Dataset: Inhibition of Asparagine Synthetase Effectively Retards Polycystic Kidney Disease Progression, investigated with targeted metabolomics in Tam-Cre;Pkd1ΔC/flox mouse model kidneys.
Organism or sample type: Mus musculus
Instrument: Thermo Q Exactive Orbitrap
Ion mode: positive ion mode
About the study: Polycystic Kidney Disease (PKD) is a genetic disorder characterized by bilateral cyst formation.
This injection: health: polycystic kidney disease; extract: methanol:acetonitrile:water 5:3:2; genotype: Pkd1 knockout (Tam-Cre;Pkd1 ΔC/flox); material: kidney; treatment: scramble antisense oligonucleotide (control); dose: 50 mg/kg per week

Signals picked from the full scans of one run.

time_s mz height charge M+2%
115 309.206 8.0e4 - -
115 128.107 7.4e4 - -
115 504.343 7.1e4 - -
115 337.162 7.0e4 - -
115 121.023 5.9e4 - -
115 100.510 8.4e5 - -
115 170.469 3.6e5 - -
115 303.058 3.4e5 - -
115 260.222 2.5e5 - -
115 244.227 2.4e5 - -
115 261.127 2.0e5 - -
115 492.816 1.6e5 - -
115 535.838 1.4e5 - -
115 216.123 9.9e4 - -
115 267.158 8.9e4 - -
115 302.886 7.8e4 - -
115 153.993 7.4e4 - -
115 181.122 6.8e4 - -
115 272.149 6.6e4 - -
115 510.827 6.1e4 - -
115 494.812 9.0e5 1 -
115 111.522 8.3e5 - -
115 156.991 5.9e5 - -
115 111.519 5.7e5 - -
115 98.014 4.3e5 - -
115 118.528 3.1e5 - -
115 158.986 2.7e5 - -
115 512.822 2.5e5 - -
115 229.141 2.5e5 - -
115 188.128 1.9e5 - -
115 112.518 1.7e5 - -
115 100.014 1.4e5 - -
115 238.090 1.3e5 - -
115 199.169 1.3e5 - -
115 140.996 1.2e5 - -
115 217.425 1.1e5 - -
115 282.910 1.1e5 - -
115 228.933 1.0e5 - -
115 453.785 8.6e4 - -
115 284.911 7.8e4 - -
115 400.252 6.9e4 - -
115 270.910 6.7e4 - -
115 165.091 5.9e4 - -
116 360.274 8.0e5 1 -
116 345.227 3.2e5 - -
116 220.064 3.1e5 - -
116 322.165 2.2e5 - -
116 514.283 2.2e5 - -
116 328.248 1.3e5 - -
116 404.210 1.2e5 - -
116 112.967 1.0e5 - -
116 279.120 1.0e5 - -
116 101.509 9.7e4 - -
116 568.217 7.9e4 - -
116 143.959 7.3e4 - -
116 225.149 6.9e4 - -
116 262.184 6.7e4 - -
116 484.367 6.1e4 - -
116 304.248 6.1e4 - -
116 221.154 5.9e4 - -
116 357.279 2.4e5 - -
116 90.009 2.0e5 - -
116 245.095 1.7e5 - -
116 650.403 1.5e5 - -
116 340.248 1.5e5 - -
116 526.258 1.4e5 - -
116 353.209 1.2e5 - -
116 335.153 1.1e5 - -
116 200.128 1.0e5 - -
116 302.305 9.3e4 - -
116 226.217 7.7e4 - -
116 239.089 6.8e4 - -
116 90.507 9.5e5 - -
116 359.327 8.7e5 1 -
116 384.274 8.0e5 1 -
116 331.209 3.6e5 - -
116 91.505 3.6e5 - -
116 309.227 3.6e5 1 -
116 112.520 3.5e5 - -
116 315.264 2.3e5 - -
116 382.259 2.3e5 - -
116 259.173 2.0e5 - -
116 119.528 1.2e5 - -
116 237.185 9.8e4 - -
116 105.520 8.6e4 - -
116 117.028 8.3e4 - -
116 181.988 7.9e4 - -
116 78.999 6.8e4 - -
116 251.125 6.4e4 - -
116 375.236 6.0e4 - -
116 300.199 8.5e5 - -
116 107.070 4.0e5 - -
116 375.322 2.6e5 - -
116 538.387 2.3e5 1 -
116 285.066 1.8e5 - -
116 260.132 1.4e5 - -
116 349.259 1.2e5 - -
116 269.138 1.1e5 - -
116 178.991 9.4e4 - -
116 101.096 8.4e4 - -
116 592.397 7.8e4 - -
116 397.220 7.7e4 2 -
116 302.196 7.1e4 - -
116 197.117 6.5e4 - -
116 202.016 6.3e4 - -
117 127.112 1.4e6 1 -
117 145.122 5.7e5 - -
117 132.531 4.5e5 - -
117 186.981 3.4e5 - -
117 260.177 2.3e5 - -
117 117.960 2.2e5 - -
117 89.060 1.6e5 - -
117 252.157 1.6e5 - -
117 288.181 1.3e5 - -
117 244.154 1.3e5 - -
117 454.329 1.2e5 - -
117 310.162 9.9e4 - -
117 213.185 9.4e4 - -
117 331.248 9.0e4 - -
117 129.543 8.7e4 - -
117 415.171 7.8e4 - -
117 313.237 7.5e4 - -
117 155.993 7.2e4 - -
117 151.056 6.8e4 - -
117 142.123 6.4e4 - -
117 195.138 6.1e4 - -
117 402.263 6.0e4 - -
117 212.164 5.9e5 - -
117 109.522 5.5e5 - -
117 230.175 5.2e5 - -
117 139.988 5.1e5 - -
117 318.279 4.7e5 1 -
117 402.337 1.5e5 - -
117 257.136 1.2e5 - -
117 165.991 1.1e5 - -
117 184.002 8.3e4 - -
117 215.128 7.4e4 - -
117 224.988 6.3e4 - -
117 184.986 8.6e5 - -
117 113.017 5.3e5 - -
117 367.209 3.2e5 - -
117 570.356 2.5e5 1 -
117 327.217 2.3e5 - -
117 207.159 2.1e5 - -
117 120.026 1.4e5 - -
117 251.162 1.3e5 - -
117 132.035 1.2e5 - -
117 131.534 1.1e6 - -
117 313.285 2.0e5 - -
117 242.175 8.3e4 - -
117 378.243 7.4e4 - -
117 344.215 6.5e4 - -
117 128.071 5.9e4 - -
118 386.290 8.5e5 1 -
118 109.023 5.3e5 - -
118 288.199 2.4e5 - -
118 366.264 2.4e5 - -
118 242.121 2.0e5 - -
118 347.222 1.1e5 - -
118 241.180 8.0e4 - -
118 270.063 6.2e4 - -
118 342.264 1.2e6 1 -
118 482.324 6.5e5 1 -
118 141.983 2.1e5 - -
118 124.087 1.3e5 - -
118 349.237 1.3e5 - -
118 271.274 1.2e5 - -
118 528.274 1.1e5 - -
118 233.078 1.1e5 - -
118 330.264 1.1e5 - -
118 143.107 9.9e4 - -
118 268.063 7.5e4 - -
118 193.159 6.3e4 - -
118 183.988 5.8e4 - -
118 110.522 7.3e5 - -
118 183.078 6.7e5 - -
118 400.764 3.2e5 2 -
118 119.014 2.6e5 - -
118 407.755 1.6e5 - -
118 114.017 1.3e5 - -
118 401.761 1.3e5 - -
118 404.352 1.2e5 - -
118 184.073 1.1e5 - -
118 129.127 1.0e5 - -
118 422.732 7.5e4 - -
118 179.064 7.4e4 - -
118 508.340 7.2e4 - -
119 316.285 6.1e5 1 -
119 216.196 3.4e5 - -
119 526.293 3.1e5 1 -
119 207.018 2.9e5 - -
119 99.014 2.9e5 - -
119 240.232 2.1e5 - -
119 273.185 1.4e5 - -
119 318.300 1.3e5 - -
119 209.013 1.0e5 - -
119 212.128 8.9e4 - -
119 133.530 7.4e4 - -
119 763.598 6.5e4 - -
119 285.290 3.2e5 - -
